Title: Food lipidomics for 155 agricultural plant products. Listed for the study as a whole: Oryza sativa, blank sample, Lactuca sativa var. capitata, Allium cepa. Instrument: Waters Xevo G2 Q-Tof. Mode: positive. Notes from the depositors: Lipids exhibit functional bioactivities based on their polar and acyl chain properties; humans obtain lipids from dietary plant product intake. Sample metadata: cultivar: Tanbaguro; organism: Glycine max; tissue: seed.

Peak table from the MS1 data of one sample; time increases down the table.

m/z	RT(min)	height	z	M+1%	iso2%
244.1581	2.84	7.2e2	-	-	-
271.1521	2.84	6.6e2	-	-	-
185.1203	2.84	1.0e3	-	-	-
239.1247	2.84	8.3e2	-	-	-
103.1116	2.84	5.5e2	-	-	-
239.1295	2.85	8.3e2	-	-	-
255.1592	2.85	8.2e2	-	-	-
246.1736	2.85	7.7e2	-	-	-
169.1219	2.85	7.7e2	-	-	-
285.1332	2.85	6.4e2	-	-	-
244.1478	2.85	6.2e2	-	-	-
229.1434	2.85	1.3e3	-	-	-
225.1108	2.85	9.3e2	-	-	-
283.1535	2.85	6.0e2	-	-	-
328.3203	2.86	8.4e2	-	-	-
187.1012	2.86	7.9e2	-	-	-
814.5629	2.86	6.5e2	-	-	-
199.1735	2.86	5.8e2	-	-	-
271.2762	2.86	5.5e2	-	-	-
209.1200	2.86	1.2e3	-	-	-
195.1034	2.86	7.1e2	-	-	-
153.0943	2.86	6.3e2	-	-	-
245.1427	2.86	6.0e2	-	-	-
213.1116	2.86	1.2e3	-	-	-
274.1637	2.86	7.7e2	-	-	-
255.1249	2.86	5.5e2	-	-	-
171.1495	2.87	1.1e3	-	-	-
258.1206	2.87	8.2e2	-	-	-
257.1369	2.87	7.9e2	-	-	-
143.0730	2.87	5.5e2	-	-	-
227.1902	2.87	8.5e2	-	-	-
201.1116	2.87	8.1e2	-	-	-
193.1250	2.87	7.3e2	-	-	-
151.1000	2.88	9.5e2	-	-	-
193.1470	2.88	8.3e2	-	-	-
269.2467	2.88	7.2e2	-	-	-
253.1790	2.88	6.6e2	-	-	-
552.3981	2.88	6.0e2	-	-	-
255.1947	2.88	5.9e2	-	-	-
181.1214	2.88	5.8e2	-	-	-
229.1481	2.88	8.5e2	-	-	-
288.1765	2.88	7.9e2	-	-	-
211.0952	2.88	6.9e2	-	-	-
552.4104	2.88	6.1e2	-	-	-
285.1713	2.88	5.9e2	-	-	-
211.1685	2.89	7.2e2	-	-	-
293.1745	2.89	5.8e2	-	-	-
251.1900	2.91	1.7e3	-	-	-
129.1042	2.91	9.0e2	-	-	-
244.1549	2.91	8.5e2	-	-	-
272.1484	2.91	7.0e2	-	-	-
225.1477	2.91	5.6e2	-	-	-
193.1407	2.91	8.4e2	-	-	-
181.1252	2.91	7.1e2	-	-	-
165.0924	2.91	6.6e2	-	-	-
227.1606	2.91	5.7e2	-	-	-
179.1051	2.91	1.2e3	-	-	-
213.1145	2.91	1.1e3	-	-	-
269.2439	2.91	7.8e2	-	-	-
199.1702	2.91	5.5e2	-	-	-
276.1459	2.91	5.4e2	-	-	-
274.1667	2.92	8.1e2	-	-	-
223.0984	2.92	1.0e3	-	-	-
193.1608	2.92	8.1e2	-	-	-
445.3783	2.92	6.4e2	-	-	-
241.1489	2.92	5.6e2	-	-	-
408.3064	2.93	1.1e3	1	43	-
209.1524	2.93	6.4e2	-	-	-
267.1240	2.93	6.3e2	-	-	-
277.1801	2.93	6.2e2	-	-	-
237.1582	2.93	6.1e2	-	-	-
444.3812	2.93	7.4e2	-	-	-
102.0923	2.93	6.4e2	-	-	-
198.1877	2.93	5.8e2	-	-	-
153.0907	2.93	5.7e2	-	-	-
185.0842	2.93	5.6e2	-	-	-
157.0878	2.94	9.6e2	-	-	-
129.1026	2.94	8.7e2	-	-	-
218.1418	2.94	8.5e2	-	-	-
205.0868	2.94	1.2e3	-	-	-
119.0877	2.94	6.0e2	-	-	-
262.1647	2.95	9.7e2	-	-	-
119.0960	2.95	5.5e2	-	-	-
283.2674	2.95	5.4e2	-	-	-
130.1578	2.95	6.6e2	-	-	-
151.0965	2.95	5.8e2	-	-	-
211.1348	2.95	1.7e3	-	-	-
190.9621	2.95	1.1e3	-	-	-
714.4936	2.95	8.4e2	-	-	-
566.3808	2.96	7.3e2	-	-	-
269.1753	2.96	7.0e2	-	-	-
281.1784	2.96	6.3e2	-	-	-
690.5013	2.96	6.2e2	-	-	-
139.0441	2.96	1.0e3	-	-	-
217.1079	2.96	9.6e2	-	-	-
121.1241	2.96	7.8e2	-	-	-
245.1420	2.97	7.1e2	-	-	-
248.1588	2.97	6.2e2	-	-	-
171.1084	2.97	6.1e2	-	-	-
243.1257	2.97	5.5e2	-	-	-
171.1037	2.97	1.3e3	-	-	-
167.1106	2.97	8.4e2	-	-	-
139.0772	2.97	8.3e2	-	-	-
246.1702	2.97	7.8e2	-	-	-
269.2401	2.97	7.6e2	-	-	-
187.0956	2.97	6.7e2	-	-	-
790.5585	2.97	6.0e2	-	-	-
225.1543	2.97	5.7e2	-	-	-
123.0849	2.98	1.2e3	-	-	-
419.3077	2.98	7.6e2	-	-	-
285.1704	2.98	6.5e2	-	-	-
171.1536	2.98	6.3e2	-	-	-
221.1252	2.98	5.6e2	-	-	-
812.5355	2.98	1.0e3	-	-	-
714.5050	2.98	8.9e2	-	-	-
269.1371	2.98	8.5e2	-	-	-
288.1811	2.98	6.5e2	-	-	-
213.1112	2.99	9.7e2	-	-	-
199.0976	2.99	6.9e2	-	-	-
280.1607	2.99	5.6e2	-	-	-
213.1509	2.99	1.1e3	-	-	-
269.2469	2.99	1.0e3	-	-	-
153.0873	2.99	1.2e3	-	-	-
115.0787	2.99	1.0e3	-	-	-
139.0483	2.99	9.3e2	-	-	-
896.7622	2.99	8.8e2	-	-	-
111.0832	2.99	7.3e2	-	-	-
209.1202	2.99	7.3e2	-	-	-
253.1785	2.99	6.4e2	-	-	-
197.1541	2.99	6.4e2	-	-	-
229.1453	3.00	1.2e3	-	-	-
121.1228	3.00	9.5e2	-	-	-
139.0520	3.00	9.1e2	-	-	-
225.1124	3.00	9.0e2	-	-	-
227.2022	3.00	8.6e2	-	-	-
217.1128	3.00	6.4e2	-	-	-
137.0990	3.00	6.2e2	-	-	-
101.0607	3.00	6.0e2	-	-	-
407.3146	3.00	8.3e2	-	-	-
173.0835	3.00	5.5e2	-	-	-
211.1313	3.01	1.9e3	-	-	-
267.1438	3.01	6.4e2	-	-	-
288.1739	3.01	6.0e2	-	-	-
195.1174	3.01	5.6e2	-	-	-
244.1511	3.01	9.0e2	-	-	-
419.3228	3.01	6.9e2	-	-	-
213.1863	3.01	6.2e2	-	-	-
173.0793	3.01	5.7e2	-	-	-
812.5503	3.01	5.5e2	-	-	-
195.1374	3.02	7.8e2	-	-	-
244.1608	3.02	7.2e2	-	-	-
790.5345	3.02	6.7e2	-	-	-
273.1679	3.02	5.5e2	-	-	-
311.3071	3.02	8.9e2	-	-	-
239.1375	3.02	8.8e2	-	-	-
223.1354	3.02	6.5e2	-	-	-
269.2516	3.02	6.0e2	-	-	-
187.1263	3.02	5.6e2	-	-	-
255.1557	3.03	9.8e2	-	-	-
274.1617	3.03	7.1e2	-	-	-
130.1593	3.03	6.2e2	-	-	-
898.7876	3.03	5.8e2	-	-	-
866.5549	3.03	5.6e2	-	-	-
171.1500	3.04	1.2e3	-	-	-
213.1124	3.04	1.1e3	-	-	-
381.2935	3.04	9.9e2	-	-	-
255.1269	3.04	6.7e2	-	-	-
197.1488	3.04	5.5e2	-	-	-
209.1176	3.04	1.1e3	-	-	-
197.1176	3.04	9.5e2	-	-	-
849.5053	3.04	9.2e2	-	-	-
129.1055	3.04	8.4e2	-	-	-
181.0859	3.04	7.8e2	-	-	-
228.1300	3.04	6.5e2	-	-	-
190.9588	3.05	2.0e3	-	-	-
714.4945	3.05	9.9e2	-	-	-
371.3182	3.05	7.3e2	-	-	-
179.1107	3.05	6.1e2	-	-	-
225.1492	3.05	6.1e2	-	-	-
295.2268	3.05	6.0e2	-	-	-
171.1020	3.05	1.3e3	-	-	-
384.3477	3.05	1.1e3	-	-	-
195.1053	3.05	1.1e3	-	-	-
794.5203	3.05	7.0e2	-	-	-
262.1534	3.05	7.0e2	-	-	-
146.9824	3.05	5.6e2	-	-	-
155.1075	3.06	1.5e3	-	-	-
267.1528	3.06	1.0e3	-	-	-
195.1283	3.06	7.7e2	-	-	-
253.1490	3.06	6.5e2	-	-	-
392.2827	3.06	1.9e3	-	-	-
185.1190	3.06	9.2e2	-	-	-
139.0755	3.06	7.6e2	-	-	-
302.1980	3.06	6.9e2	-	-	-
262.1691	3.06	6.5e2	-	-	-
223.1377	3.06	5.8e2	-	-	-
392.2927	3.07	1.5e3	-	-	-
892.5605	3.07	7.4e2	-	-	-
193.1219	3.07	5.4e2	-	-	-
127.0745	3.07	1.0e3	-	-	-
255.1614	3.07	9.8e2	-	-	-
267.1579	3.07	8.7e2	-	-	-
237.1486	3.07	8.7e2	-	-	-
239.1624	3.07	6.2e2	-	-	-
144.9835	3.07	1.2e3	-	-	-
244.1554	3.07	9.0e2	-	-	-
875.5290	3.07	9.0e2	-	-	-
141.0915	3.07	7.5e2	-	-	-
153.0959	3.07	6.8e2	-	-	-
169.1251	3.07	6.5e2	-	-	-
239.1289	3.07	6.0e2	-	-	-
183.1025	3.08	1.8e3	-	-	-
193.1555	3.08	9.4e2	-	-	-
157.0880	3.08	9.2e2	-	-	-
139.0455	3.08	8.7e2	-	-	-
274.1672	3.08	8.6e2	-	-	-
900.8081	3.08	7.0e2	-	-	-
226.1806	3.08	5.9e2	-	-	-
219.1773	3.08	5.9e2	-	-	-
228.1336	3.08	5.8e2	-	-	-
241.1081	3.08	5.5e2	-	-	-
381.3496	3.08	1.3e3	-	-	-
269.2459	3.08	1.0e3	-	-	-
197.1129	3.08	7.4e2	-	-	-
151.0975	3.08	6.9e2	-	-	-
599.3752	3.08	6.4e2	-	-	-
137.0940	3.08	6.0e2	-	-	-
271.1517	3.08	5.9e2	-	-	-
245.1340	3.09	1.0e3	-	-	-
201.1145	3.09	1.0e3	-	-	-
237.1524	3.09	7.1e2	-	-	-
896.7688	3.09	5.6e2	-	-	-
170.1297	3.10	1.8e3	-	-	-
167.1076	3.10	9.0e2	-	-	-
253.1442	3.10	8.7e2	-	-	-
260.1529	3.10	7.3e2	-	-	-
269.1337	3.10	7.0e2	-	-	-
267.1203	3.10	6.5e2	-	-	-
227.2004	3.10	6.4e2	-	-	-
225.1141	3.10	6.3e2	-	-	-
193.1444	3.11	6.0e2	-	-	-
318.1862	3.12	6.8e2	-	-	-
271.1932	3.12	5.6e2	-	-	-
141.0935	3.13	7.9e2	-	-	-
288.1829	3.13	7.6e2	-	-	-
195.1212	3.13	7.2e2	-	-	-
191.1048	3.13	6.6e2	-	-	-
251.1869	3.14	1.1e3	-	-	-
195.1001	3.14	8.2e2	-	-	-
211.0993	3.14	7.1e2	-	-	-
255.1233	3.15	8.0e2	-	-	-
205.0831	3.15	6.8e2	-	-	-
288.1771	3.15	6.6e2	-	-	-
450.3547	3.16	9.4e2	-	-	-
772.5603	3.16	8.6e2	-	-	-
712.4872	3.16	6.1e2	-	-	-
524.3697	3.16	5.8e2	-	-	-
772.5411	3.17	1.3e3	-	-	-
274.1637	3.17	8.8e2	-	-	-
773.5286	3.17	7.4e2	-	-	-
139.0420	3.17	6.3e2	-	-	-
209.0856	3.17	5.9e2	-	-	-
478.3481	3.19	9.5e2	-	-	-
246.1720	3.19	7.6e2	-	-	-
181.1264	3.19	6.5e2	-	-	-
422.3251	3.20	1.9e3	-	-	-
450.3431	3.20	1.6e3	-	-	-
155.1098	3.20	9.0e2	-	-	-
157.0848	3.20	8.8e2	-	-	-
804.5458	3.20	8.4e2	-	-	-
311.2885	3.20	6.7e2	-	-	-
260.1493	3.22	1.0e3	-	-	-
267.1521	3.22	8.7e2	-	-	-
819.5197	3.22	7.7e2	-	-	-
239.1329	3.22	5.9e2	-	-	-
269.2421	3.24	7.6e2	-	-	-
388.3330	3.24	5.5e2	-	-	-
188.9590	3.25	1.5e3	-	-	-
129.1010	3.25	1.0e3	-	-	-
197.1187	3.25	8.4e2	-	-	-
524.4012	3.25	6.5e2	-	-	-
801.6183	3.25	6.4e2	-	-	-
388.3513	3.25	6.1e2	-	-	-
269.1357	3.25	5.7e2	-	-	-
141.0900	3.26	1.2e3	-	-	-
255.1581	3.26	9.1e2	-	-	-
223.1324	3.26	6.5e2	-	-	-
714.5015	3.26	5.8e2	-	-	-
395.3686	3.27	1.4e3	-	-	-
312.2889	3.27	1.3e3	-	-	-
155.1072	3.27	1.1e3	-	-	-
756.5244	3.27	6.0e2	-	-	-
309.2351	3.27	5.5e2	-	-	-
598.4032	3.28	1.2e3	-	-	-
388.3413	3.28	8.6e2	-	-	-
274.1711	3.28	5.6e2	-	-	-
183.1042	3.29	1.3e3	-	-	-
269.1416	3.29	7.4e2	-	-	-
245.1380	3.29	5.6e2	-	-	-
228.1928	3.30	1.5e3	-	-	-
179.1056	3.30	8.5e2	-	-	-
225.1116	3.30	7.6e2	-	-	-
715.5047	3.30	7.2e2	-	-	-
157.0883	3.30	6.8e2	-	-	-
899.7927	3.30	6.0e2	-	-	-
165.0931	3.30	5.4e2	-	-	-
211.1305	3.31	1.6e3	-	-	-
391.2201	3.31	8.2e2	-	-	-
116.1073	3.31	7.0e2	-	-	-
229.1057	3.31	6.3e2	-	-	-
139.0496	3.31	1.4e3	-	-	-
241.1463	3.31	7.6e2	-	-	-
255.1222	3.31	6.7e2	-	-	-
269.2460	3.31	5.8e2	-	-	-
253.1435	3.32	8.5e2	-	-	-
199.0926	3.32	7.2e2	-	-	-
262.1577	3.32	5.8e2	-	-	-
872.7530	3.33	1.3e3	-	-	-
267.1571	3.33	8.7e2	-	-	-
419.3186	3.33	7.6e2	-	-	-
239.1274	3.33	6.5e2	-	-	-
101.0597	3.33	5.4e2	-	-	-
201.1094	3.35	8.7e2	-	-	-
790.5598	3.35	8.2e2	-	-	-
304.1726	3.35	6.5e2	-	-	-
601.3838	3.37	1.8e3	-	-	-
393.2916	3.37	1.5e3	-	-	-
213.1150	3.37	8.3e2	-	-	-
241.1416	3.37	6.4e2	-	-	-
820.5442	3.39	1.8e3	-	-	-
801.5901	3.39	1.5e3	-	-	-
405.2962	3.39	1.5e3	-	-	-
776.5720	3.39	1.4e3	-	-	-
251.1818	3.39	8.9e2	-	-	-
119.0910	3.39	8.8e2	-	-	-
195.1397	3.39	7.8e2	-	-	-
211.1336	3.41	1.7e3	-	-	-
255.1617	3.41	9.2e2	-	-	-
666.5233	3.41	8.8e2	-	-	-
255.1982	3.41	5.8e2	-	-	-
227.1282	3.44	2.0e3	-	-	-
898.7852	3.44	1.2e3	-	-	-
796.5432	3.44	6.3e2	-	-	-
896.7584	3.47	8.8e2	1	54	-
255.1565	3.47	8.4e2	-	-	-
229.1437	3.47	7.6e2	-	-	-
185.1128	3.47	6.8e2	-	-	-
215.1240	3.47	6.7e2	-	-	-
690.5134	3.47	6.5e2	-	-	-
145.0897	3.47	6.4e2	-	-	-
209.0847	3.47	6.1e2	-	-	-
898.7755	3.49	1.5e3	-	-	-
900.7881	3.49	7.9e2	-	-	-
293.1720	3.49	7.8e2	-	-	-
902.8153	3.49	6.7e2	-	-	-
776.5868	3.52	2.0e3	-	-	-
477.3680	3.52	1.4e3	-	-	-
229.1065	3.52	9.9e2	-	-	-
201.1124	3.52	8.2e2	-	-	-
297.2383	3.52	5.4e2	-	-	-
170.1287	3.55	2.0e3	-	-	-
464.3730	3.55	1.3e3	-	-	-
243.1214	3.55	5.9e2	-	-	-
257.1413	3.55	5.8e2	-	-	-
714.5031	3.57	1.4e3	-	-	-
690.4928	3.57	1.1e3	-	-	-
187.0997	3.57	5.7e2	-	-	-
457.2730	3.59	1.2e3	-	-	-
421.3326	3.59	1.1e3	-	-	-
129.1032	3.59	7.8e2	-	-	-
188.9609	3.60	1.3e3	-	-	-
274.1634	3.60	7.4e2	-	-	-
269.2459	3.60	7.2e2	-	-	-
288.1804	3.60	6.0e2	-	-	-
237.1490	3.60	5.7e2	-	-	-
267.1463	3.61	9.4e2	-	-	-
255.1603	3.61	7.7e2	-	-	-
103.1127	3.61	5.8e2	-	-	-
318.1915	3.61	5.6e2	-	-	-
101.0598	3.61	5.6e2	-	-	-
803.6036	3.64	1.4e3	-	-	-
445.3638	3.64	1.1e3	-	-	-
757.5464	3.64	1.1e3	-	-	-
225.1104	3.68	9.1e2	-	-	-
271.1510	3.68	7.2e2	-	-	-
772.5558	3.68	6.8e2	-	-	-
488.3957	3.72	1.0e3	-	-	-
137.0970	3.72	7.9e2	-	-	-
123.0778	3.72	7.5e2	-	-	-
449.3383	3.72	7.2e2	-	-	-
243.1257	3.72	6.3e2	-	-	-
197.1158	3.72	6.1e2	-	-	-
740.5365	3.75	1.7e3	-	-	-
269.1406	3.75	6.4e2	-	-	-
768.5356	3.78	1.1e3	-	-	-
211.1311	3.78	9.9e2	-	-	-
832.5810	3.78	8.2e2	-	-	-
195.1202	3.78	6.1e2	-	-	-
651.5404	3.80	1.5e3	-	-	-
799.5666	3.80	1.5e3	-	-	-
